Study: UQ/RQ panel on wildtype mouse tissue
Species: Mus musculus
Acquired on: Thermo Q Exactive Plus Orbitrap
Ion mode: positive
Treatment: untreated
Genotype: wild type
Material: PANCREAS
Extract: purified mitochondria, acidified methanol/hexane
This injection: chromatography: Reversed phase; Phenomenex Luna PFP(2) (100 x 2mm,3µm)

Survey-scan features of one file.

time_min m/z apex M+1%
1.35 944.489 2.3e4 -
1.35 926.521 3.5e4 -
1.36 708.500 2.9e4 -
1.36 749.601 2.4e4 -
1.36 891.470 2.6e4 -
1.36 803.638 2.5e4 -
1.37 892.457 2.3e4 -
1.37 826.566 2.2e4 -
1.37 834.532 3.5e4 -
1.37 836.285 2.4e4 -
1.37 880.602 2.5e4 -
1.38 928.586 3.7e4 -
1.38 926.539 3.5e4 -
1.38 850.568 3.3e4 -
1.38 878.541 3.0e4 -
1.38 929.587 2.3e4 -
1.38 854.572 2.3e4 -
1.39 929.605 2.8e4 -
1.39 817.657 2.6e4 -
1.39 820.587 2.3e4 -
1.39 749.607 2.2e4 -
1.39 718.542 7.3e4 -
1.39 716.551 3.6e4 -
1.39 864.534 2.2e4 -
1.40 933.535 2.5e4 -
1.40 767.567 4.5e4 -
1.40 817.680 2.9e4 -
1.40 892.480 2.3e4 -
1.40 865.567 2.7e4 -
1.41 816.688 5.9e4 -
1.41 933.530 2.5e4 -
1.41 772.610 4.5e4 -
1.41 834.519 3.3e4 -
1.41 834.246 2.8e4 -
1.41 932.515 2.2e4 -
1.41 875.741 2.1e4 -
1.42 878.557 3.3e4 -
1.42 872.567 2.9e4 -
1.42 927.523 2.1e4 -
1.42 890.621 3.8e4 24
1.43 886.552 3.1e4 -
1.43 900.553 2.2e4 -
1.43 816.576 4.7e4 -
1.43 903.591 3.2e4 -
1.44 749.632 2.6e4 -
1.44 773.620 2.5e4 -
1.44 672.528 5.0e4 -
1.45 776.555 4.7e4 -
1.45 820.587 2.2e4 -
1.45 881.517 3.4e4 -
1.46 880.602 2.1e4 -
1.47 817.658 2.5e4 -
1.47 797.591 2.3e4 -
1.47 749.607 2.5e4 -
1.47 854.586 2.6e4 -
1.47 773.611 2.3e4 -
1.48 844.619 3.7e4 -
1.48 864.546 2.9e4 -
1.48 749.627 2.8e4 -
1.48 878.553 3.1e4 -
1.48 776.555 3.9e4 -
1.48 835.605 2.4e4 -
1.49 926.538 3.1e4 -
1.49 878.566 3.4e4 -
1.49 835.621 2.7e4 -
1.50 815.552 2.4e4 -
1.50 836.285 2.3e4 -
1.50 826.573 2.4e4 -
1.51 731.595 3.3e4 -
1.51 929.596 2.4e4 -
1.51 872.557 2.2e4 -
1.51 932.518 2.1e4 -
1.51 881.515 2.6e4 -
1.51 733.562 2.5e4 -
1.51 835.605 2.5e4 -
1.51 884.536 2.2e4 -
1.52 742.549 2.3e4 -
1.52 834.531 3.5e4 -
1.52 724.527 2.3e4 -
1.53 886.557 2.9e4 -
1.53 832.597 2.2e4 -
1.54 928.610 4.2e4 -
1.54 881.489 3.4e4 -
1.54 933.536 2.3e4 -
1.55 932.508 2.2e4 -
1.55 929.606 2.4e4 -
1.56 863.549 4.5e4 -
1.56 873.569 2.2e4 -
1.56 850.559 2.7e4 -
1.56 880.601 2.4e4 -
1.57 854.590 2.4e4 -
1.57 865.568 2.3e4 -
1.57 928.609 4.1e4 -
1.58 832.598 2.3e4 -
1.58 773.614 2.5e4 -
1.59 777.555 2.6e4 -
1.59 932.501 2.4e4 -
1.59 864.549 3.3e4 -
1.60 890.617 4.2e4 -
1.60 834.528 3.3e4 -
